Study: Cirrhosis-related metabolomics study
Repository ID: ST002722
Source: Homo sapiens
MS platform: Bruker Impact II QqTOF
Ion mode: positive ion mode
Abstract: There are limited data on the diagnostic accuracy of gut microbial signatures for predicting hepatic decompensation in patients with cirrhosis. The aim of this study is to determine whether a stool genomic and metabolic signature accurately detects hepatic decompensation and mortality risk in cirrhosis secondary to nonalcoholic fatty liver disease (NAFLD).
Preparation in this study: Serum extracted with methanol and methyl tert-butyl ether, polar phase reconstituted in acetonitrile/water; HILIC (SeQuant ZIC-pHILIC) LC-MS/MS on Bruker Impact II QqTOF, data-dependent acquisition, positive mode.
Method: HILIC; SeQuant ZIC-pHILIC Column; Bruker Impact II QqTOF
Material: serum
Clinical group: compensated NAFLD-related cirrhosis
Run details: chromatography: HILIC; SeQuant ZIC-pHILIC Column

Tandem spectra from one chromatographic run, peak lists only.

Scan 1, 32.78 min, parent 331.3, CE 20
   Ion m/z          I
=====================
      91.1      1.000
     149.0      0.293

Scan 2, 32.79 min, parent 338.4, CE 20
   Ion m/z          I
=====================
      90.1      1.000
      95.1      0.606
     338.3      0.808

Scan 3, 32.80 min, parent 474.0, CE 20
   Ion m/z          I
=====================
     465.0      0.430
     474.0      1.000

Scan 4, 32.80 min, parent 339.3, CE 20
   Ion m/z          I
=====================
      90.1      1.000

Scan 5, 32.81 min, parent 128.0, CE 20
   Ion m/z          I
=====================
      93.1      1.000

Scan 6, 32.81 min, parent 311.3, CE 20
   Ion m/z          I
=====================
      81.1      0.396
      91.1      1.000
     149.0      0.627
     279.2      0.343
     297.3      0.362
     311.2      0.692

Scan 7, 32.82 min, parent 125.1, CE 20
   Ion m/z          I
=====================
      84.0      0.976
     125.1      1.000

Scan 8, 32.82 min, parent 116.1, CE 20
   Ion m/z          I
=====================
      70.1      0.316
      72.1      1.000

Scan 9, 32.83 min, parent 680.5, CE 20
   Ion m/z          I
=====================
     607.4      0.179
     663.5      1.000
     664.5      0.510
     665.5      0.118

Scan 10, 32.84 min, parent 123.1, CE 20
   Ion m/z          I
=====================
     122.1      1.000

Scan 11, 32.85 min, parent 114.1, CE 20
   Ion m/z          I
=====================
      70.1      1.000
     114.1      0.897

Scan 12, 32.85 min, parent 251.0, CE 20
   Ion m/z          I
=====================
     197.0      0.605
     224.0      1.000
     242.0      0.966
     251.0      0.516

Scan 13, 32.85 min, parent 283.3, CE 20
   Ion m/z          I
=====================
      73.0      1.000

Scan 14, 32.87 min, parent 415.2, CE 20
   Ion m/z          I
=====================
     119.1      1.000

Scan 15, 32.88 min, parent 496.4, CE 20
   Ion m/z          I
=====================
     496.3      1.000

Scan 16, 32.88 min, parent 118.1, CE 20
   Ion m/z          I
=====================
      70.1      0.178
      72.1      1.000

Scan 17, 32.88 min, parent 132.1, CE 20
   Ion m/z          I
=====================
      86.1      1.000

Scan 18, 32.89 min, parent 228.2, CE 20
   Ion m/z          I
=====================
      67.1      0.564
      83.1      0.681
      95.1      1.000

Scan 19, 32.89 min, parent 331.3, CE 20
   Ion m/z          I
=====================
      91.1      1.000
     149.0      0.336

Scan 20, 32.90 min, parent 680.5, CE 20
   Ion m/z          I
=====================
     607.4      0.148
     608.4      0.081
     663.5      1.000
     664.5      0.419
     665.5      0.145

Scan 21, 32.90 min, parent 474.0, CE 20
   Ion m/z          I
=====================
     474.0      1.000

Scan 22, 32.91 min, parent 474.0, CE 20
   Ion m/z          I
=====================
     465.0      0.696
     474.0      1.000

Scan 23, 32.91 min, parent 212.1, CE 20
   Ion m/z          I
=====================
     212.1      1.000

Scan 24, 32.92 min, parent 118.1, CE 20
   Ion m/z          I
=====================
      72.1      1.000

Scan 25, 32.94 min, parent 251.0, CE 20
   Ion m/z          I
=====================
     197.0      0.676
     224.0      1.000
     242.0      0.903
     251.0      0.357

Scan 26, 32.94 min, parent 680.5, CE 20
   Ion m/z          I
=====================
     607.4      0.172
     663.5      1.000
     664.5      0.468
     665.5      0.097

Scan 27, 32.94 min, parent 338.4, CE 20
   Ion m/z          I
=====================
      90.1      0.706
     338.3      1.000

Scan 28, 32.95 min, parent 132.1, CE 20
   Ion m/z          I
=====================
      86.1      1.000

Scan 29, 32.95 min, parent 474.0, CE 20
   Ion m/z          I
=====================
     465.0      0.745
     474.0      1.000

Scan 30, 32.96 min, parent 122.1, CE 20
   Ion m/z          I
=====================
     122.1      1.000

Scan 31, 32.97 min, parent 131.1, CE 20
   Ion m/z          I
=====================
      86.1      1.000
      89.1      0.170
     131.1      0.191

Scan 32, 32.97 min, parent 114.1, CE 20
   Ion m/z          I
=====================
      70.1      0.744
     114.1      1.000

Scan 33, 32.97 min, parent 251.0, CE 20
   Ion m/z          I
=====================
     197.0      0.427
     224.0      1.000
     242.0      0.821
     251.0      0.548

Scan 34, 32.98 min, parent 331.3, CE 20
   Ion m/z          I
=====================
      91.1      1.000
     149.0      0.281

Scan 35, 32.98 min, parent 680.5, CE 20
   Ion m/z          I
=====================
     607.4      0.239
     663.5      1.000
     664.5      0.446
     665.5      0.182

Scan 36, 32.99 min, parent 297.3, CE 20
   Ion m/z          I
=====================
      95.1      1.000

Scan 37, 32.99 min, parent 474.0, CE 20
   Ion m/z          I
=====================
     465.0      0.750
     474.0      1.000

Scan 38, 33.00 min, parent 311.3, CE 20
   Ion m/z          I
=====================
      91.1      1.000
      95.1      0.256
     149.0      0.289

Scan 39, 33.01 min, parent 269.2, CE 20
   Ion m/z          I
=====================
     197.0      0.130
     224.0      0.590
     242.0      0.427
     251.0      1.000
     252.0      0.280

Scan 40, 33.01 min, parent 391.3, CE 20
   Ion m/z          I
=====================
     149.0      1.000

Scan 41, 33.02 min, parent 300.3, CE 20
   Ion m/z          I
=====================
      95.1      1.000

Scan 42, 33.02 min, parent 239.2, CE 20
   Ion m/z          I
=====================
     160.1      1.000

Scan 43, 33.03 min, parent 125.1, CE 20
   Ion m/z          I
=====================
      84.0      0.744
     125.1      1.000

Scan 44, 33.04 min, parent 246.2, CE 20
   Ion m/z          I
=====================
     246.2      1.000

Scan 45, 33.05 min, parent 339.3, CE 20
   Ion m/z          I
=====================
      90.1      1.000

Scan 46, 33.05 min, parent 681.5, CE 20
   Ion m/z          I
=====================
     607.4      0.229
     663.5      1.000
     664.5      0.483
     665.5      0.101

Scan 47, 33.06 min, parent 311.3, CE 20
   Ion m/z          I
=====================
      81.1      0.293
      91.1      1.000
     109.1      0.279
     149.0      0.492
     311.2      0.366

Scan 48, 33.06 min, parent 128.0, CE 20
   Ion m/z          I
=====================
      93.1      1.000

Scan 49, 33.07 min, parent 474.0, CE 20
   Ion m/z          I
=====================
     465.0      0.566
     474.0      1.000

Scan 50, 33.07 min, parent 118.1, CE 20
   Ion m/z          I
=====================
      72.1      1.000

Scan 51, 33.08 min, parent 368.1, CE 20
   Ion m/z          I
=====================
     118.1      1.000

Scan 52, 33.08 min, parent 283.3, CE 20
   Ion m/z          I
=====================
      73.0      1.000
     115.0      0.809

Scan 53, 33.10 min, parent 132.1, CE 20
   Ion m/z          I
=====================
      86.1      1.000
      89.1      0.211

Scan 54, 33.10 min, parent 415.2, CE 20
   Ion m/z          I
=====================
     119.1      1.000

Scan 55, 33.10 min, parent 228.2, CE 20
   Ion m/z          I
=====================
      81.1      0.713
      95.1      1.000
     109.1      0.558

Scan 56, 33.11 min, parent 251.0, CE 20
   Ion m/z          I
=====================
     197.0      0.336
     224.0      1.000
     242.0      0.724
     251.0      0.396

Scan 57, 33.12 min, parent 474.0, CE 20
   Ion m/z          I
=====================
     474.0      1.000

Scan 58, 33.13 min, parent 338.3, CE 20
   Ion m/z          I
=====================
      90.1      1.000
     338.3      0.927

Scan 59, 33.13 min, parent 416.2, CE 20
   Ion m/z          I
=====================
     119.1      1.000

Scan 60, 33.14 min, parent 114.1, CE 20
   Ion m/z          I
=====================
      70.1      0.796
     114.1      1.000
